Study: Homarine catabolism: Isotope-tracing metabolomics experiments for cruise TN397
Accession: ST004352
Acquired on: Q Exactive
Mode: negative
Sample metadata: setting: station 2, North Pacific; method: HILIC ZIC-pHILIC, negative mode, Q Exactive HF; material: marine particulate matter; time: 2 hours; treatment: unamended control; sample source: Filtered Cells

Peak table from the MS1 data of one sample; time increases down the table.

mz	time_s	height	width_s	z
73.0157	132	1.3e5	14	-
213.0891	132	1.2e5	15	-
94.0035	132	1.1e5	5	-
164.0822	132	9.8e4	48	-
83.0433	132	8.5e4	18	-
152.9855	132	7.2e4	10	-
189.0888	132	6.8e4	7	-
80.0242	132	6.2e4	15	-
96.0444	132	6.0e4	11	-
115.0139	132	5.1e4	5	-
137.0710	132	5.0e4	14	-
176.0571	132	4.8e4	19	-
125.0540	132	4.4e4	11	-
147.0667	133	4.5e5	43	-
122.0349	133	4.4e5	16	-
159.0668	133	4.1e5	28	-
150.0010	133	3.9e5	5	-
108.0556	133	3.3e5	8	-
162.0665	133	3.0e5	16	-
116.0243	133	2.6e5	38	-
161.0825	133	1.9e5	19	-
190.0729	133	1.8e5	10	-
198.0780	133	1.6e5	38	-
94.0399	133	1.3e5	14	-
146.0351	133	1.3e5	23	-
139.0504	133	1.2e5	13	-
183.0668	133	9.7e4	12	-
149.0824	133	9.2e4	12	-
196.0624	133	7.3e4	23	-
237.0891	133	7.0e4	8	-
93.0194	133	6.1e4	6	-
215.0094	133	5.9e4	5	-
230.1045	133	5.9e4	5	-
115.0057	133	5.4e4	32	-
103.0290	133	4.7e4	5	-
229.0841	133	4.7e4	12	-
124.0037	133	4.0e4	11	-
93.0002	133	4.1e5	5	-
74.9896	133	2.9e5	5	-
92.0205	133	2.5e5	5	-
93.0178	133	1.6e5	5	-
169.0508	133	8.1e4	37	-
218.1046	133	7.4e4	8	-
200.0573	133	7.1e4	17	-
117.0546	134	2.8e5	6	-
283.1189	134	2.1e5	9	-
162.0777	134	1.9e5	16	-
159.1018	134	1.2e5	5	-
61.0270	134	1.2e5	17	-
61.0040	134	9.7e4	18	-
84.0443	134	9.0e4	92	-
336.3275	134	8.6e4	61	-
314.0844	134	7.1e4	6	-
139.0616	134	4.5e4	5	-
187.0611	135	2.5e5	12	-
127.0502	135	1.2e5	12	-
151.0616	135	1.1e5	17	-
211.0735	135	7.0e4	6	-
112.0141	135	5.9e4	7	-
223.0733	135	5.5e4	10	-
176.0936	135	5.4e4	5	-
172.0618	136	2.8e5	14	-
221.0677	136	2.1e5	4	-
208.1101	136	1.8e5	7	-
111.0077	136	1.8e5	5	-
99.0440	136	1.6e5	5	-
157.0862	136	7.5e4	6	-
231.1348	136	6.4e4	12	-
111.0440	136	6.0e4	8	-
226.9809	136	4.4e4	9	-
129.0547	137	5.0e5	4	-
99.0076	137	2.7e5	4	-
127.0026	137	1.7e5	4	-
121.0754	137	1.6e5	4	-
143.0345	137	1.1e5	8	-
101.0232	137	1.0e5	9	-
113.0233	137	9.9e4	5	-
227.1042	137	9.5e4	8	-
179.0569	137	7.4e4	13	-
185.0453	137	5.5e4	4	-
108.0445	137	5.5e4	29	-
193.0726	137	5.4e4	17	-
180.0776	137	5.1e4	7	-
171.1019	137	4.8e4	6	-
187.0977	137	4.5e4	4	-
233.0666	138	9.1e4	4	-
141.0184	138	8.1e4	4	-
217.1192	138	7.1e4	5	-
125.0710	138	6.7e4	17	-
116.0342	138	4.4e4	4	-
137.0347	139	4.6e5	7	-
93.0447	139	2.3e5	7	-
215.0094	139	5.6e4	7	-
82.9598	142	6.1e4	38	-
90.9702	143	4.8e4	10	-
248.7660	143	4.7e4	8	-
122.0237	144	4.5e5	9	-
169.0975	144	2.3e5	26	-
134.0462	145	8.2e4	20	-
157.0113	145	5.4e4	10	-
122.0348	145	3.6e5	6	-
61.0368	145	8.5e4	9	-
139.9371	145	8.4e4	20	-
61.0012	146	3.6e5	13	-
154.9977	146	9.3e4	11	-
176.0823	147	4.4e4	7	-
176.0573	147	4.0e4	12	-
239.1400	149	7.6e4	34	-
115.0139	150	4.5e4	9	-
126.0299	151	5.7e4	16	-
96.0192	151	5.5e4	20	-
562.8741	152	1.3e5	14	-
133.0591	153	1.5e5	7	-
147.0304	153	7.9e4	6	-
143.0352	153	5.7e4	9	-
226.9773	153	4.7e4	11	-
61.0269	154	9.2e4	12	-
95.9749	154	6.5e4	18	-
61.0174	155	3.7e5	10	-
346.8719	155	1.9e5	28	-
129.0296	155	4.5e4	8	-
100.0029	156	6.2e4	11	-
211.9121	156	4.0e4	9	-
154.9416	157	2.3e5	4	-
102.0549	157	2.1e5	171	-
210.0781	157	9.7e4	11	-
199.0733	157	9.3e4	12	-
150.0300	157	8.9e4	13	-
188.0572	157	8.4e4	13	-
193.0726	157	8.3e4	11	-
228.0887	157	7.9e4	16	-
204.9344	157	7.5e4	14	-
157.0113	157	7.0e4	8	-
112.0141	157	5.8e4	17	-
82.0480	157	4.4e4	11	-
348.8696	158	1.7e5	13	-
96.0443	158	7.2e4	7	-
85.0031	158	5.5e4	10	-
430.8352	159	1.5e5	10	-
61.9981	159	1.4e5	107	-
136.8620	159	1.4e5	21	-
219.8636	159	1.3e5	9	-
196.0623	159	5.9e4	9	-
132.8668	160	3.9e5	27	-
61.1149	160	2.2e5	4	-
221.8003	160	2.2e5	10	-
225.7957	160	2.0e5	14	-
194.9732	160	1.5e5	10	-
61.0046	160	1.1e5	17	-
221.8617	160	1.0e5	9	-
195.9685	160	9.4e4	16	-
353.9011	160	8.9e4	38	-
117.0910	160	8.1e4	30	-
651.8071	160	7.9e4	9	-
109.9409	160	7.9e4	24	-
221.1544	160	6.6e4	12	-
194.8681	160	6.1e4	8	-
227.2014	160	5.2e4	22	-
238.1277	160	5.2e4	12	-
105.9348	161	3.8e5	12	-
134.8641	161	2.6e5	30	-
284.2678	161	1.7e5	15	-
214.0805	161	1.7e5	5	-
392.6984	161	1.2e5	7	-
435.8045	161	1.1e5	15	-
117.9305	161	1.0e5	11	-
68.0242	161	7.4e4	28	-
296.7981	162	5.0e5	6	-
303.7657	162	3.0e5	7	-
125.8991	162	2.8e5	24	-
383.7326	162	2.7e5	6	-
517.7699	162	2.4e5	9	-
301.7676	162	2.1e5	8	-
216.8301	162	2.0e5	10	-
305.7634	162	1.8e5	7	-
385.7309	162	1.8e5	5	-
515.7714	162	1.6e5	9	-
107.9330	162	1.5e5	12	-
169.8333	162	1.4e5	13	-
127.8963	162	1.4e5	19	-
381.7345	162	1.3e5	5	-
61.0034	162	1.0e5	27	-
88.0028	162	1.0e5	19	-
298.7960	162	9.7e4	5	-
61.0267	162	9.5e4	7	-
519.7679	162	9.1e4	10	-
126.9518	162	8.2e4	12	-
170.9961	162	6.5e4	78	-
390.7001	162	6.0e4	5	-
132.9284	163	2.9e5	13	-
115.9323	163	2.5e5	11	-
437.8026	163	1.3e5	14	-
394.6960	163	9.1e4	7	-
63.9994	163	8.8e4	25	-
167.8359	164	1.1e5	49	-
61.0272	164	1.1e5	13	-
171.8308	164	7.1e4	20	-
206.9318	164	6.9e4	10	-
93.0002	164	4.7e4	8	-
196.9101	164	4.3e4	8	-
122.0348	166	4.5e5	9	-
76.9868	166	3.8e5	7	-
144.0558	166	2.9e5	11	-
108.0556	166	2.8e5	13	-
135.0666	166	2.6e5	23	-
223.7980	166	2.4e5	28	-
173.0825	166	2.2e5	23	-
98.0348	166	1.5e5	5	-
161.0460	166	1.5e5	13	-
156.9398	166	8.7e4	16	-
117.0447	166	8.4e4	14	-
183.0670	166	8.2e4	47	-
196.9715	166	7.6e4	14	-
96.9345	166	5.0e4	6	-
117.0194	166	1.2e5	20	-
147.0303	166	7.6e4	10	-
125.0710	166	6.8e4	4	-
136.9475	166	4.8e4	13	-
141.0296	166	4.8e4	5	-
154.0612	166	4.7e4	11	-
103.0290	166	4.5e4	10	-
193.0725	166	4.3e4	7	-
141.0660	166	4.1e4	7	-
115.0057	168	5.3e4	10	-
160.0620	168	1.6e5	10	-
133.9908	168	1.4e5	14	-
121.0590	168	8.1e4	21	-
116.9274	169	9.0e4	6	-
134.0543	170	5.5e4	7	-
176.0570	170	5.5e4	10	-
61.0268	171	1.0e5	4	-
191.0569	171	6.0e4	10	-
226.9715	171	5.7e4	18	-
237.0890	171	5.2e4	10	-
147.0555	171	4.0e4	7	-
213.0888	173	1.3e5	25	-
187.0731	173	5.5e4	15	-
169.0512	173	5.5e4	5	-
241.0840	173	5.2e4	12	-
112.0141	173	5.0e4	5	-
97.0032	173	4.1e4	5	-
178.0725	173	4.0e4	6	-
129.0547	177	8.4e4	39	-
248.7665	178	5.3e4	10	-
129.0295	178	4.6e4	25	-
146.0462	179	7.9e4	14	-
128.0343	179	7.6e4	19	-
157.0113	179	5.9e4	23	-
228.0698	179	5.3e4	7	-
61.9695	179	5.1e4	7	-
141.0660	179	4.3e4	7	-
86.0235	180	4.5e5	371	-
108.0192	180	4.1e5	16	-
108.0556	180	3.7e5	15	-
177.0775	180	3.6e5	9	-
134.0714	180	3.5e5	6	-
121.0396	180	3.4e5	23	-
149.0460	180	3.3e5	8	-
116.0243	180	3.2e5	8	-
175.0618	180	3.0e5	28	-
161.0825	180	2.3e5	9	-
148.0619	180	2.1e5	14	-
187.0619	180	1.9e5	6	-
151.0616	180	1.8e5	6	-
84.0272	180	1.7e5	5	-
104.0243	180	1.7e5	5	-
94.0396	180	1.6e5	3	-
94.0035	180	1.6e5	6	-
112.0505	180	1.5e5	7	-
200.0937	180	1.5e5	7	-
127.0503	180	1.4e5	6	-
158.0464	180	1.3e5	15	-
165.0775	180	1.3e5	6	-
137.0458	180	1.3e5	14	-
140.0456	180	1.2e5	14	-
80.0242	180	1.2e5	13	-
93.0192	180	1.1e5	10	-
188.0934	180	1.1e5	12	-
155.0353	180	9.9e4	10	-
119.0353	180	9.7e4	7	-
203.0934	180	9.6e4	7	-
85.0396	180	9.2e4	24	-
126.0299	180	9.2e4	6	-
110.0237	180	9.1e4	20	-
115.0502	180	8.7e4	13	-
164.0458	180	8.7e4	11	-
96.0443	180	8.4e4	18	-
204.0886	180	8.3e4	29	-
143.0351	180	8.1e4	12	-
112.0393	180	8.1e4	13	-
210.0784	180	8.0e4	16	-
125.0710	180	8.0e4	35	-
176.0571	180	7.4e4	6	-
132.0194	180	6.7e4	8	-
110.0713	180	6.6e4	5	-
154.0614	180	6.2e4	15	-
243.0998	180	6.0e4	8	-
159.0303	180	5.9e4	7	-
112.0141	180	4.7e4	21	-
560.8758	181	2.7e5	47	-
96.9837	181	4.0e4	11	-
119.0240	182	1.6e5	10	-
160.0509	182	1.6e5	7	-
93.0447	182	1.4e5	21	-
158.0715	182	1.2e5	6	-
239.1060	182	9.0e4	32	-
147.0303	182	8.6e4	21	-
188.0572	182	8.3e4	8	-
149.0824	182	8.0e4	26	-
164.0651	182	6.6e4	6	-
150.0299	182	6.6e4	19	-
178.0615	182	6.3e4	18	-
108.0322	182	5.8e4	8	-
137.0711	182	5.6e4	14	-
105.9825	182	4.8e4	8	-
125.8990	183	1.3e5	26	-
78.9177	183	7.8e4	29	-
227.2014	184	4.6e4	12	-
239.1128	184	4.0e4	32	-
82.9598	185	8.1e4	60	-
131.0433	185	6.3e4	19	-
125.0346	186	4.1e5	20	-
94.0398	189	1.0e5	11	-
61.0039	189	8.3e4	17	-
289.0931	189	6.6e4	27	-
99.0552	189	8.1e4	12	-
151.0504	189	5.6e4	17	-
124.0124	189	4.9e4	6	-
61.0019	190	1.2e5	5	-
194.9099	190	8.0e4	12	-
192.9129	191	1.4e5	8	-
205.0720	191	4.9e4	12	-
311.1690	191	4.2e4	10	-
171.8307	192	6.2e4	5	-
238.1277	192	5.3e4	10	-
93.0193	192	5.2e4	29	-
214.0804	193	9.1e4	18	-
222.9699	193	6.3e4	10	-
99.0076	193	6.0e4	30	-
176.0822	194	5.4e4	10	-
188.0572	195	5.9e4	15	-
61.0271	196	9.6e4	18	-
146.0715	197	2.8e5	17	-
110.9746	197	2.7e5	14	-
172.0621	197	2.4e5	14	-
185.0827	197	1.4e5	5	-
119.0352	197	9.6e4	16	-
174.0666	197	9.1e4	5	-
164.0458	197	8.7e4	29	-
169.0513	197	8.5e4	6	-
199.0733	197	8.5e4	13	-
228.0887	197	8.4e4	15	-
143.0353	197	8.3e4	9	-
155.0354	197	6.7e4	16	-
194.9733	197	6.6e4	15	-
158.0715	197	6.3e4	10	-
99.0552	197	5.9e4	9	-
199.1699	197	5.9e4	5	-
218.1043	197	4.9e4	11	-
178.0264	199	1.6e5	21	-
215.0094	199	5.3e4	16	-
122.0237	200	3.2e5	18	1
357.0618	200	7.7e4	32	-
76.9868	201	3.6e5	11	-
149.0824	202	5.2e4	11	-
82.9529	203	4.4e5	10	-
84.9500	203	1.9e5	11	-
61.0269	203	1.1e5	22	-
61.0040	203	9.6e4	13	-
196.0624	203	8.4e4	15	-
83.0432	203	6.2e4	37	-
146.0543	203	6.2e4	8	-
176.0571	203	5.9e4	39	-
201.0889	203	5.5e4	18	-
137.0710	204	4.8e4	22	-
66.0166	205	5.9e4	9	-
117.0195	206	8.3e4	14	-
248.7657	206	7.9e4	29	-
94.0035	206	7.3e4	22	-
211.9115	206	5.9e4	5	-
106.0969	206	4.3e4	10	-
249.1781	207	5.7e4	5	-
68.0242	207	5.2e4	10	-
115.0753	208	3.0e5	20	-
214.8324	210	4.7e4	10	-
199.1699	211	8.0e4	44	-
117.9367	211	6.5e4	5	-
103.0389	212	3.2e5	21	-
80.9157	212	8.6e4	13	-
171.1383	212	6.6e4	43	-
249.1782	213	6.0e4	5	-
227.2016	213	5.2e4	17	-
222.9697	213	4.3e4	25	-
336.3273	214	8.4e4	20	-
188.0573	214	7.5e4	36	-
79.9562	215	4.7e4	12	-
238.1276	215	4.2e4	5	-
87.0076	216	2.7e5	35	-
205.1594	216	1.6e5	107	-
211.9120	216	7.8e4	5	-
